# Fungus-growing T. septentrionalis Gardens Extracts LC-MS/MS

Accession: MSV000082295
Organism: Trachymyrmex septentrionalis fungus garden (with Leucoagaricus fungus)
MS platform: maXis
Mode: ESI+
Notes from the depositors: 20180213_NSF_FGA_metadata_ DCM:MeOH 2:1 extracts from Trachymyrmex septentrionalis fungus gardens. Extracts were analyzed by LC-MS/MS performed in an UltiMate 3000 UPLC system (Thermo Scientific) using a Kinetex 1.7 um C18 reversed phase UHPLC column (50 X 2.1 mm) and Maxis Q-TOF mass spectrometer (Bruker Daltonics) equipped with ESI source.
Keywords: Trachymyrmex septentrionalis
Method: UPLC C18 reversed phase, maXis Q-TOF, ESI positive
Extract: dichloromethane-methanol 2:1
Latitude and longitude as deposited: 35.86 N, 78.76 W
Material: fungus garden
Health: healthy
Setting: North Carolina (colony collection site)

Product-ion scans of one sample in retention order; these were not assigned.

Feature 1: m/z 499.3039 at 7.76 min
95.0906	73
131.0813	69
142.0878	57
151.1154	69
175.1496	105
190.1229	59
199.0579	63
203.0695	58
261.1803	62
387.2589	81
423.3331	62
442.2993	89
483.3553	84
499.3089	1000

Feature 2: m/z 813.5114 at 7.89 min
119.0908	72
155.0288	52
184.0730	343
193.0963	56
222.1361	59
251.0798	49
519.2288	64
519.2902	185
520.2911	111
535.2751	172
536.2909	75
651.4529	50
720.5044	50
813.5089	1000

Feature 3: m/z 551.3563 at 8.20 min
139.0802	134
167.0749	150
185.0826	299
241.1454	122
327.1089	160
379.2065	219
439.2382	268
463.2237	219
489.3160	174
491.3448	342
522.2282	167
549.3452	290
549.3908	154
551.3619	1000

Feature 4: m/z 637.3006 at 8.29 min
115.0872	359
278.1364	181
369.3128	215
459.2121	115
545.2546	1000
546.2615	415
563.2601	198
573.2501	255
574.2508	135
605.2671	649
606.2825	239
634.4217	121
635.4442	120
637.2966	570

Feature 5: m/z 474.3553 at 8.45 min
123.1194	34
143.0474	44
151.1205	31
183.2176	31
250.1079	150
251.1151	82
258.1834	41
314.2063	33
360.2094	52
362.2331	476
363.2314	68
363.2684	39
423.1313	33
474.3536	1000

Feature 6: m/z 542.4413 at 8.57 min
95.0693	183
95.0869	129
133.0997	147
140.0727	385
156.0997	177
158.0811	1000
176.0994	202
237.1069	396
269.1331	108
367.4138	122
512.4264	202
525.4310	159
525.4718	139
526.3536	114

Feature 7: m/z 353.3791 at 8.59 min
97.1031	91
107.0861	46
111.1171	63
114.0896	93
119.0833	74
121.1043	102
144.1367	69
146.9372	69
172.1694	58
182.2171	63
213.0417	54
228.8901	47
270.2815	1000
271.2896	101

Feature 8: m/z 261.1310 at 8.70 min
108.0426	142
119.0727	88
130.0774	116
141.0716	130
156.0459	100
184.0994	95
186.0463	83
192.8753	113
200.0836	121
243.0807	55
261.1306	1000

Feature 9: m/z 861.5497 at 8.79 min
163.1105	141
415.1768	1000
416.1788	282
471.2390	949
472.2422	370
527.2994	907
528.3094	268
563.2311	216
581.2380	131
619.2938	172
637.3070	90
675.3546	209
731.4122	153
861.5567	134

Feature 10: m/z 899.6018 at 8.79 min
131.0924	128
219.1747	1000
220.1824	302
259.1667	136
265.2294	70
503.2455	122
521.2482	72
537.2542	159
538.2607	217
565.2427	193
606.2651	71
625.2623	648
885.5566	141
899.6023	789

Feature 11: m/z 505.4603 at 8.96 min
105.0694	100
145.1038	94
173.1043	103
203.1158	90
244.1751	105
259.1422	82
320.1555	69
328.1848	67
443.4090	65
454.4040	44
503.3540	40
503.3948	59
503.4337	55
505.4574	1000

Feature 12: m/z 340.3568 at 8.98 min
116.1069	118
119.0781	89
136.1210	56
187.1014	139
187.1446	86
206.1948	111
221.0309	130
256.2676	313
268.2632	130
284.2956	121
298.1726	97
338.3025	86
338.3370	111
340.3543	1000

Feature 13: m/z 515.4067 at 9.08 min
104.9914	96
109.1045	100
125.0958	94
147.0409	88
189.0511	117
189.0906	73
193.1185	1000
194.1279	142
201.1650	67
237.1179	77
263.2027	105
320.1631	83
512.3881	79
515.4069	117

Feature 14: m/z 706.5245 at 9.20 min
166.9022	136
265.1790	140
300.2322	155
395.3148	134
436.3627	130
438.2770	247
464.2696	201
482.2747	317
548.3796	128
563.4932	936
565.5090	135
594.3911	396
595.3804	129
706.5150	1000

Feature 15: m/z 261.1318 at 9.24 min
175.1138	102
185.1005	82
192.8739	31
203.0525	81
219.1182	77
220.0750	44
261.1324	1000

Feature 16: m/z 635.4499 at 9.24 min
95.1010	66
123.1174	72
409.1888	108
411.2096	84
418.1718	85
507.3697	66
521.3166	171
523.3256	205
524.3198	68
577.3704	112
632.4901	78
633.4295	368
633.4924	93
635.4519	1000

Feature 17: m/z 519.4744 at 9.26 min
184.0704	124
189.0125	89
213.1288	68
227.1054	91
292.1819	112
299.0706	57
425.3907	76
481.3538	68
500.4116	73
513.3488	48
516.3125	112
517.3259	99
517.4711	116
519.4703	1000

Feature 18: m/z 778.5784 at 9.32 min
107.0903	13
133.1060	11
141.0477	12
161.0270	10
177.1645	16
184.0726	61
219.1384	10
286.2409	14
336.1591	11
341.3151	11
496.2986	12
775.5505	11
776.5294	23
778.5793	1000

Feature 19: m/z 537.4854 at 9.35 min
108.0804	156
110.1032	210
136.1206	172
190.0953	176
203.1791	143
224.2010	158
251.0479	141
281.2843	164
282.2739	214
361.7917	141
363.2076	170
368.3286	172
453.7840	147
537.4848	1000

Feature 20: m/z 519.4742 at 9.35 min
107.0753	117
121.1060	128
141.0577	138
187.1225	102
189.1593	99
213.1678	161
238.1224	108
283.2375	145
430.4008	81
457.4054	114
502.4554	74
517.3447	76
517.4611	206
519.4749	1000

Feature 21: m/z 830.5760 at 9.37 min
261.1733	72
288.1615	92
306.1741	91
334.1619	358
352.1779	222
710.5233	67
718.4283	82
770.5356	172
771.5644	123
773.5566	65
775.5285	72
828.1521	110
828.5623	184
830.5745	1000

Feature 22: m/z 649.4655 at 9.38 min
213.0732	260
229.0707	69
285.2254	55
294.1284	79
311.0960	61
365.1855	58
475.3123	62
478.3153	57
509.4639	59
535.3157	76
537.3412	154
589.4502	162
647.4370	170
649.4668	1000

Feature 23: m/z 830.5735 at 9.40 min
143.0893	116
215.2244	138
220.1753	133
244.1345	100
298.1355	117
307.1802	162
334.1734	322
352.1747	123
394.2379	104
405.1147	110
718.4366	239
771.5558	225
828.5460	106
830.5698	1000

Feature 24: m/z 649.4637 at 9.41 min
149.0573	124
195.0649	73
213.0742	329
294.1331	130
363.1688	74
477.3142	101
519.2127	68
535.3265	237
536.3263	69
537.3431	67
589.4366	65
590.4686	76
647.4489	371
649.4597	1000

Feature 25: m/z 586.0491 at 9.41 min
125.0579	139
155.1148	151
223.1523	168
272.9351	139
282.2940	152
309.9471	119
332.1932	107
392.0521	109
408.2811	118
455.9817	139
478.8152	131
558.0267	1000
559.0090	124
586.0452	426

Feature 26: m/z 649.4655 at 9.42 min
119.0890	58
195.0671	81
213.0781	275
214.0810	55
305.1740	108
423.1982	68
477.3193	121
535.3187	192
537.3439	166
538.3334	73
589.4371	257
590.4558	117
647.4415	472
649.4663	1000

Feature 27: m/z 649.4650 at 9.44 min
211.0580	335
213.0774	542
219.1671	75
285.2192	76
363.1636	79
419.2663	84
475.2946	215
535.2673	106
535.3315	370
536.3284	162
537.3295	79
590.4355	76
647.4496	1000
649.4619	934

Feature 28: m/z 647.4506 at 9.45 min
165.1073	65
211.0615	379
251.2214	65
258.1503	71
363.1742	105
423.2038	69
474.2885	121
475.2966	177
476.3095	157
535.3225	70
587.4312	301
589.4482	79
645.4759	92
647.4518	1000

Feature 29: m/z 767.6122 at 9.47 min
161.1345	172
184.0783	172
201.1743	165
215.1837	170
262.1461	294
280.1714	222
281.2657	181
290.1411	198
308.1471	1000
309.1465	201
310.1273	168
340.2083	173
497.3348	188
708.6555	183

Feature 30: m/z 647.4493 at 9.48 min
173.0734	143
211.0600	399
213.0694	125
363.1746	134
423.1997	284
448.3744	149
475.2926	169
535.3317	202
536.3419	138
587.4097	246
587.4697	221
589.4392	183
644.6931	168
647.4531	1000

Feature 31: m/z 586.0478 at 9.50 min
97.1050	104
151.0769	128
167.0359	129
177.1672	103
183.0968	123
413.9696	133
455.9846	353
541.3865	107
558.0184	1000
559.0253	145
583.2962	107
583.4289	127
583.4666	158
586.0550	536

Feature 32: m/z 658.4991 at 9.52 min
107.0862	28
139.0924	32
181.1242	28
291.1586	31
432.2311	67
433.2357	31
434.2605	76
544.3574	171
545.3662	76
546.3760	169
547.3301	31
547.3821	50
656.4831	449
658.4991	1000

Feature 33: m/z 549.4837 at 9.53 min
132.9922	116
164.1445	81
205.1560	92
234.1479	100
248.0176	95
265.9830	104
374.0288	90
504.3656	87
513.4185	293
514.4271	90
546.4825	112
547.3482	127
547.4192	120
549.4858	1000

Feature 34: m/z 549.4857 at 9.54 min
123.1211	127
133.1001	134
209.0828	78
255.0971	84
258.1212	104
392.0341	104
393.9642	95
484.0090	83
513.4260	187
514.4262	164
524.3843	96
528.4627	74
546.5142	111
549.4838	1000

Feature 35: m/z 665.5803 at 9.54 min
115.0861	1000
116.0730	299
193.1192	334
227.0936	299
298.1177	281
299.1245	231
333.2916	307
351.3029	630
352.2916	518
369.3064	286
370.2964	283
662.4826	255
663.5002	349
665.5771	539

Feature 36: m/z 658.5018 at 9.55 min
237.2288	20
253.2641	18
401.2614	20
434.2458	96
435.2600	31
500.3810	18
544.3662	42
546.3768	246
547.3761	99
563.4963	30
564.5027	19
639.5608	19
656.4812	114
658.5032	1000

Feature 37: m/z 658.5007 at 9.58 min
150.1357	20
207.0764	19
219.1318	20
225.0764	24
320.2154	19
322.1221	26
416.2519	27
434.2510	100
546.3748	240
546.4422	31
547.3741	76
548.3820	21
656.5005	56
658.5021	1000

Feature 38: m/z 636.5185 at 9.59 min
150.0918	128
163.1157	183
164.1209	72
190.1234	205
192.1401	284
193.1335	86
209.1189	68
218.1173	112
236.1319	187
237.1256	61
247.1163	96
264.1256	1000
282.1349	64
633.5137	64

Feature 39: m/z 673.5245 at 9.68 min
177.0883	1000
178.0917	112
193.1188	295
194.1236	114
249.1435	63
265.1783	175
266.1790	69
337.2005	58
337.2366	383
338.2418	68
497.3824	134
575.5007	81
629.3640	72
630.3678	52

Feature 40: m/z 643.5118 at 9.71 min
177.0891	1000
178.0899	36
179.1053	74
193.1212	347
194.1204	52
235.1744	39
265.1879	34
337.2372	421
338.2372	74
353.2723	41
365.1950	98
366.1991	40
497.3793	238
498.3891	60

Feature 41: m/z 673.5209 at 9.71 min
133.1029	71
161.1331	69
177.0872	1000
178.0892	186
193.1188	297
194.1238	110
209.1468	84
265.1784	352
313.2816	62
337.2329	494
338.2352	148
426.3118	92
497.3699	112
671.5408	62

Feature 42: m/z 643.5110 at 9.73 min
123.1193	33
177.0896	1000
178.1008	46
193.1208	437
194.1140	40
209.1523	46
265.1741	30
337.2332	362
338.2372	93
353.2630	68
365.1922	165
497.3784	212
498.3668	30

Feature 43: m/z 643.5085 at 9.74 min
125.0955	59
177.0897	1000
178.0919	99
193.1202	652
194.1268	91
235.1845	63
337.2332	428
338.2436	90
353.2669	84
365.1939	221
366.2003	76
497.3765	289
498.3812	97
640.5999	69

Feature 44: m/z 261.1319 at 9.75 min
101.0706	87
148.0852	99
167.0688	60
183.8769	68
184.0981	128
194.8635	76
216.1526	115
220.8795	76
228.9063	173
238.8770	58
261.1309	1000

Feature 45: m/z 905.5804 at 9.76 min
567.2495	541
568.2669	228
593.2640	242
594.2876	248
625.2427	190
626.2690	213
627.2839	949
628.2952	223
901.5238	170
902.1144	188
902.5468	292
903.1255	185
903.6114	246
905.5721	1000

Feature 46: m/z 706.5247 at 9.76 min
109.1031	123
179.1472	118
318.0879	133
362.1947	263
393.3060	131
482.2812	138
548.3918	141
550.4235	120
564.5125	159
589.4726	131
594.4086	500
703.5068	124
703.5602	177
706.5176	1000

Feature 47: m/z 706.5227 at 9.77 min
244.1345	80
288.1203	214
315.2271	82
322.3105	89
362.1831	93
373.0719	87
418.2712	88
436.2693	94
482.2789	156
548.3940	96
550.4098	127
594.4022	382
595.4059	264
706.5218	1000

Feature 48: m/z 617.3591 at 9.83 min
107.0488	132
149.1309	159
219.1756	1000
312.2069	142
333.2411	123
336.1277	290
351.1230	392
357.0816	104
493.2054	100
537.4349	100
540.0013	111
540.0538	97
569.2827	134
615.5627	126

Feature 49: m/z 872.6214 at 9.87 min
218.1375	41
263.2368	39
342.1731	48
344.1488	41
362.1558	114
380.1697	53
592.2776	46
593.2815	86
595.2848	49
700.4622	64
814.6158	41
870.5167	43
870.6172	175
872.6212	1000

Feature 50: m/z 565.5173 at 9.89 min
95.0924	144
130.8928	148
139.0424	122
148.1271	121
157.0191	179
177.1646	142
196.1432	186
234.2269	144
257.2443	124
264.2760	183
503.2466	171
519.3691	139
563.4975	360
565.5112	1000

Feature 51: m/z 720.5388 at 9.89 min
115.0771	60
186.1619	49
278.1355	51
324.1458	104
325.1492	60
390.2624	104
496.2948	183
497.2909	124
502.3886	56
548.3977	83
608.4175	549
609.4205	169
610.4308	58
720.5405	1000

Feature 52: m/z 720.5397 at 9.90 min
107.0902	62
234.1437	84
278.1393	209
295.2890	56
324.1500	84
325.1529	101
436.2681	124
452.3180	70
455.2787	60
496.2974	207
566.3945	63
608.4150	638
609.4263	110
720.5401	1000

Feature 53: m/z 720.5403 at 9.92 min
195.0029	115
260.1351	77
278.1312	94
436.1982	47
452.2975	93
496.2899	146
502.3734	63
548.3920	87
549.3970	48
566.4183	56
608.4211	346
609.4198	85
718.5530	71
720.5450	1000

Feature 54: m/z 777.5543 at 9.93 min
219.1716	228
267.0840	141
293.1923	159
332.2148	146
494.3297	121
511.3545	378
512.3636	295
553.3950	171
555.4058	124
556.4277	133
774.5970	441
775.5145	221
775.5891	459
777.5535	1000

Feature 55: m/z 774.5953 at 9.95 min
184.0685	115
195.0018	129
219.1758	303
220.1797	128
267.1028	185
293.1905	155
303.2017	117
332.2009	151
511.3558	1000
512.3599	342
555.4500	155
556.4301	112
578.5372	134
774.5920	905

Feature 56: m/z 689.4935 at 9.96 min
109.0883	40
167.1543	52
221.0152	40
240.0559	60
269.0055	40
309.2549	41
435.3003	46
465.2357	100
577.3707	213
578.3879	60
579.4258	42
649.4675	41
687.5657	104
689.4965	1000

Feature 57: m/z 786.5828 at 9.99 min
126.0638	30
147.1196	41
163.1097	34
193.1287	39
195.0092	65
198.9808	32
221.1474	34
237.1293	35
289.1710	38
586.5477	36
672.4571	96
674.4809	46
784.5648	131
786.5886	1000

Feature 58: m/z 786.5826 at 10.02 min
123.0403	32
184.0747	83
193.0601	31
195.0015	36
517.1201	33
563.3453	34
575.5137	55
673.4296	51
674.4512	124
675.4738	63
784.4782	32
784.5634	97
784.6246	37
786.5844	1000

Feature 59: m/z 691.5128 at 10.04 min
115.0893	31
167.1382	23
235.1147	21
465.2381	83
467.2568	47
533.3779	21
577.3704	149
578.3790	47
579.3846	172
580.3424	31
580.3842	56
580.4239	27
689.4881	396
691.5065	1000

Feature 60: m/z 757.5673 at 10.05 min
134.0699	32
135.1700	36
195.0026	177
209.1147	40
247.1352	37
257.1428	37
431.2536	61
515.3805	121
516.3853	31
558.5256	32
634.4954	36
645.4370	85
702.5885	33
757.5667	1000

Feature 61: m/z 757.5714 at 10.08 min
145.0828	160
184.0768	114
194.9964	181
244.1342	162
320.1217	152
349.2650	161
431.2477	127
432.2241	122
642.5450	112
645.4453	120
666.4818	141
712.5297	131
755.5200	118
757.5637	1000

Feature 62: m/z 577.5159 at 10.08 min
117.9605	152
171.0241	135
178.7999	204
214.0502	115
223.0907	191
285.0672	142
288.1377	171
297.1649	563
309.1322	119
331.0187	151
541.4758	120
568.9858	166
575.3893	125
577.5165	1000

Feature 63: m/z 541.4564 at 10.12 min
119.9542	110
133.9708	93
205.0124	73
209.0624	64
251.0377	85
284.2048	101
325.0608	92
410.2735	61
463.0121	37
473.3638	69
538.4814	62
538.6060	35
541.4562	1000

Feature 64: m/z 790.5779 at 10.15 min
171.0004	106
194.1647	139
197.1377	117
251.0937	104
365.2431	106
537.3604	125
576.5027	108
678.4747	126
679.5273	131
786.5803	105
787.0381	123
787.5962	167
788.0525	112
790.5832	1000

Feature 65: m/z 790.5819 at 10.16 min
101.0700	143
147.1149	190
163.0995	148
249.1482	150
251.1109	190
322.0720	134
357.2434	143
549.4294	159
559.4427	134
575.5013	227
705.9651	148
787.5845	302
788.7205	152
790.5787	1000

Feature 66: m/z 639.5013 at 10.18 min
117.9548	272
219.1521	156
311.1614	143
313.1974	131
337.2722	281
365.2347	179
366.1467	148
381.2365	135
388.2104	200
394.3250	143
472.3349	148
617.8668	141
637.5301	231
639.5016	1000

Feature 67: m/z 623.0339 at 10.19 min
331.9543	86
333.9503	113
393.9707	343
413.9741	192
414.9822	73
415.9789	94
455.9882	215
457.9863	79
475.9982	137
477.9881	244
540.0038	797
541.0158	102
558.0181	326
623.0311	1000

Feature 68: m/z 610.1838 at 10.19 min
147.0681	178
167.0551	215
239.0961	399
266.9987	305
281.0546	391
285.0061	453
299.0641	636
333.2056	491
355.0721	1000
356.0719	402
357.0731	187
400.9794	144
402.9784	153
415.0257	168

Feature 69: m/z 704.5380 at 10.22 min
117.9594	739
181.1238	450
189.0134	542
262.1505	492
286.1435	471
304.1517	937
322.1700	1000
350.1699	748
415.4432	639
434.2859	567
555.4785	445
591.3913	916
701.5139	487
702.5123	563

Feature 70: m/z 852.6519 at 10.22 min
195.1109	92
225.9124	86
231.1380	134
251.0422	80
288.0457	88
335.1181	80
415.0282	74
511.3198	94
597.3266	111
618.4636	104
657.4761	112
712.5568	87
850.0770	81
852.6438	1000

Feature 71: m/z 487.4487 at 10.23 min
117.9632	115
140.9871	95
197.0431	55
253.0714	103
255.9877	101
342.9068	99
344.2861	50
370.1969	102
423.2114	66
485.4158	116
487.4507	1000

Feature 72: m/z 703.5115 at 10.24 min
131.0901	206
135.1204	210
166.1008	185
237.0843	189
286.1482	225
299.0759	269
300.0514	191
322.1609	246
350.1518	223
375.0443	231
602.4817	206
701.6025	221
701.6337	376
703.5049	1000

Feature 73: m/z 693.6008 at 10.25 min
115.0913	422
229.0910	539
264.2353	456
276.2103	417
337.0371	515
448.2844	485
533.3580	431
575.5009	1000
598.4846	647
635.4487	417
659.5686	407
690.5674	461
691.4707	828
691.5821	882

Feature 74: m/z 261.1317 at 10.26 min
128.9626	78
167.0614	43
186.9665	44
190.1071	76
192.8752	40
202.1331	102
218.1638	77
230.1743	24
230.8647	83
240.8812	62
245.8660	59
261.1310	1000

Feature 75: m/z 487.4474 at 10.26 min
211.0998	109
212.0227	111
255.0476	79
282.0279	83
353.0390	50
368.1758	34
485.0992	64
485.3412	141
487.4460	1000

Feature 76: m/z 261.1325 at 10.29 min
115.9666	728
175.9977	1000
178.0906	680
182.1023	485
192.8771	660
213.8776	835
215.8400	757
230.9323	262
259.1518	621

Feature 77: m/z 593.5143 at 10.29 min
117.9561	61
151.0775	51
184.0250	63
213.0372	48
267.1460	57
272.1328	84
295.1647	58
315.0818	63
336.0664	48
411.3574	52
416.1476	45
590.7477	47
591.5095	131
593.5163	1000

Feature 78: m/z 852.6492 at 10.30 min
182.0303	53
237.9618	45
267.2195	44
286.1066	45
300.2315	45
329.2281	51
331.0067	47
425.2773	73
465.3374	45
490.1978	48
668.9334	47
757.5236	64
820.6918	50
852.6503	1000

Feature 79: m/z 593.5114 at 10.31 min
163.9070	69
191.0277	91
245.0932	70
295.2077	74
297.0710	78
339.1756	97
405.1927	95
487.3090	124
494.2362	72
506.4322	99
519.1017	67
545.9861	69
591.5005	99
593.5056	1000

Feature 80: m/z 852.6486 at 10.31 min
95.0887	80
250.0121	51
251.0877	50
300.0718	45
434.3348	44
485.3316	48
555.1317	46
663.4518	47
678.3522	60
715.0795	50
801.2664	54
849.6627	58
850.4849	85
852.6537	1000

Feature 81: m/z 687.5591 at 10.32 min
109.1043	104
133.9692	127
137.0674	146
197.0457	125
247.2386	115
340.0537	97
603.9705	94
619.1104	117
666.7825	128
681.1193	95
685.3641	160
685.4418	1000
685.5598	214
687.5628	339

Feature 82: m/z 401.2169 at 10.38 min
115.9689	243
118.9673	92
234.0415	81
246.0993	81
248.0699	121
278.0847	83
349.9940	105
352.6795	1000
353.1912	292
353.6797	368
354.1836	180
354.6944	171
355.1888	97
368.9882	105

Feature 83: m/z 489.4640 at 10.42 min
124.9944	162
133.9671	121
138.9815	107
207.0993	64
251.1592	138
272.8074	119
335.8145	67
423.1310	90
483.9240	78
487.2341	102
487.4226	176
489.4633	1000

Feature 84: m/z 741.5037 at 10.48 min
195.0041	1000
204.1231	425
243.0163	370
264.2272	435
272.0551	625
485.2053	395
490.4735	435
550.4864	500
599.4681	835
603.5251	505
612.0223	385
643.8589	560
650.5101	530
739.6072	560

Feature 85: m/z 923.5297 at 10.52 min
290.1081	126
567.1368	126
569.2136	1000
570.2184	168
613.2081	152
614.2117	184
635.3777	126
644.2278	253
645.2312	671
646.2111	160
857.6158	121
919.6046	126
920.6368	168
923.5268	289

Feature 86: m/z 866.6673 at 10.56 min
179.0986	49
240.9752	50
249.0706	65
278.0267	45
296.0213	43
316.8900	55
565.2797	44
581.0439	40
592.2615	83
593.2654	109
733.4482	40
772.6841	47
795.3632	43
866.6692	1000

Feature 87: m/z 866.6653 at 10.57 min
177.1605	45
334.2296	47
336.2868	43
482.2496	40
510.2994	44
531.3154	65
540.2422	44
541.1302	44
593.2864	72
615.4967	44
636.2379	42
702.6761	46
864.6191	83
866.6654	1000

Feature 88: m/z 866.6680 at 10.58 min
140.0829	18
175.0399	19
203.1291	26
246.8769	27
251.1110	19
299.0751	20
339.0289	21
351.2471	24
591.4357	23
592.2609	49
593.2675	58
759.0298	25
863.6368	19
866.6689	1000

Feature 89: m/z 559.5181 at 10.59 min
191.0191	72
217.1078	95
273.2092	60
293.1684	76
297.0651	114
359.0162	56
391.0337	94
477.7880	78
504.3003	72
528.6193	50
556.4138	99
557.5547	116
559.5218	1000

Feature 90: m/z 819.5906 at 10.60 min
97.1329	99
136.0479	75
184.0708	84
220.0906	83
399.2080	76
480.3142	80
505.0156	114
588.9315	79
607.0435	117
684.4443	94
705.4496	86
817.5710	239
817.6191	167
819.5928	1000

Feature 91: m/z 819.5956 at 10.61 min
121.9566	111
174.1547	86
263.1618	93
287.0156	105
348.1661	93
508.3658	89
707.4597	100
708.4761	91
729.5084	119
793.9438	112
814.8362	97
816.2220	102
817.5739	239
819.5972	1000
